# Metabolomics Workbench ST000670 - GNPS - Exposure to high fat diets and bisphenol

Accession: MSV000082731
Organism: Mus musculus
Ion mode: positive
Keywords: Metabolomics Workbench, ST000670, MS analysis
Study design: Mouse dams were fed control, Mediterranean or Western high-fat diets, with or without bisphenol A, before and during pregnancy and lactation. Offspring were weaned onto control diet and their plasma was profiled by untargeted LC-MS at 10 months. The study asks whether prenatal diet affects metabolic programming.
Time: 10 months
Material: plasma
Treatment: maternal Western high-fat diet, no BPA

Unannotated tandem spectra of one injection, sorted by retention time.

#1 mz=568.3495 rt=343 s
#M/Z|relative abundance
177.0901|72
327.0785|70
383.1398|162
429.3723|429
439.2022|492
489.3934|539
495.2663|380
551.3276|999
568.3575|79

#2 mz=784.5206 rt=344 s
#M/Z|relative abundance
184.0732|431
185.0760|74
186.0777|57
219.1736|999
282.2787|49
536.5001|84
551.3301|84
554.5116|425
572.5226|689
616.1760|86
734.5704|551

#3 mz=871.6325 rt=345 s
#M/Z|relative abundance
184.0731|204
854.5666|999

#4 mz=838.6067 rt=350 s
#M/Z|relative abundance
184.0735|270
780.5531|999
830.5677|40
838.6061|128

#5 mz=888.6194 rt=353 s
#M/Z|relative abundance
184.0728|109
627.5344|229
628.5374|472
830.5688|999
888.6177|263

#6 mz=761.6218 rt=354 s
#M/Z|relative abundance
184.0737|999
703.5743|931

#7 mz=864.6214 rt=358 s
#M/Z|relative abundance
184.0726|114
645.4830|49
769.4736|42
806.5678|999
828.5474|206
864.6199|190

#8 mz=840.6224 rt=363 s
#M/Z|relative abundance
184.0723|164
782.5676|999
791.6036|129
840.6124|263

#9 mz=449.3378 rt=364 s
#M/Z|relative abundance
59.0633|270
301.1408|50
369.3487|147
413.2667|999
449.3354|132

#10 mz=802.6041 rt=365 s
#M/Z|relative abundance
184.0733|999
219.1741|437
220.1781|193
337.2744|66
502.3270|54
597.4869|48
619.4699|513
619.5251|56
623.5036|852
743.4612|572
744.5530|255
764.5314|960
778.5372|72
784.5950|46
785.5260|77

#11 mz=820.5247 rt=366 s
#M/Z|relative abundance
184.0735|269
219.1748|47
619.4701|142
637.4614|42
637.5120|54
743.4600|117
761.4501|385
802.5392|425
802.5934|999
812.5814|48

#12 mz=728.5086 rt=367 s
#M/Z|relative abundance
184.0731|365
706.5366|999

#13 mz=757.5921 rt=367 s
#M/Z|relative abundance
184.0735|999
185.0763|96

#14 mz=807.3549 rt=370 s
#M/Z|relative abundance
125.0000|73
184.0730|999
184.9599|57
185.0753|252
804.9868|192

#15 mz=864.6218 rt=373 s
#M/Z|relative abundance
184.0730|121
806.5681|999
864.6196|192

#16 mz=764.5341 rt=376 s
#M/Z|relative abundance
184.0730|335
185.0756|79
579.5344|737
623.5032|795
759.5703|217
764.5298|999

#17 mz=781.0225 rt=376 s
#M/Z|relative abundance
184.0730|113
579.5325|900
623.5024|999
758.5692|56
759.5643|43
764.5259|754

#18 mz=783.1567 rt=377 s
#M/Z|relative abundance
124.9998|75
184.0727|999
184.9600|47
185.0751|187
781.0623|85

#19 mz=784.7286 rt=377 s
#M/Z|relative abundance
184.0729|999
185.0758|385
186.0775|161
782.0601|80

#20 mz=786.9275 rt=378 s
#M/Z|relative abundance
184.0731|999
185.0758|376
186.0775|239
187.0805|43
784.5731|870

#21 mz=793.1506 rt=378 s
#M/Z|relative abundance
184.0728|999
185.0743|60
478.3295|84
502.3245|42
621.4803|46
649.5176|58
758.5663|167
759.5720|221
760.5695|120
780.5496|50
782.5651|300
783.5696|112
784.5683|182
785.5759|126
786.5811|588
789.6060|41
790.5676|158

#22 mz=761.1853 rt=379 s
#M/Z|relative abundance
184.0740|999
185.0768|300
186.0780|166

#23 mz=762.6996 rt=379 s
#M/Z|relative abundance
184.0734|999
185.0769|359
186.0777|312
187.0808|59
760.5755|468

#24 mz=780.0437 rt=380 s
#M/Z|relative abundance
184.0733|489
185.0768|83
186.0775|58
575.5023|48
597.4844|196
721.4780|264
758.5685|437
759.5731|651
760.5754|380
761.5793|161
762.5822|999

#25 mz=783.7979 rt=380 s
#M/Z|relative abundance
125.0001|60
184.0734|999
184.9609|46
185.0760|308
781.0641|120

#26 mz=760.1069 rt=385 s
#M/Z|relative abundance
184.0734|999
185.0764|267
186.0778|64

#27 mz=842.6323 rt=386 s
#M/Z|relative abundance
184.0733|579
759.5698|50
784.5838|999
808.5831|421
842.6258|692

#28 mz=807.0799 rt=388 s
#M/Z|relative abundance
184.0734|999
185.0763|62
623.4999|80
624.5027|89
747.4904|71
748.4944|118
784.5848|260

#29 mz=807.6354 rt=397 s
#M/Z|relative abundance
184.0734|348
789.6257|14
792.5892|37
807.6312|999

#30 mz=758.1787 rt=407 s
#M/Z|relative abundance
184.0731|999
744.5891|726
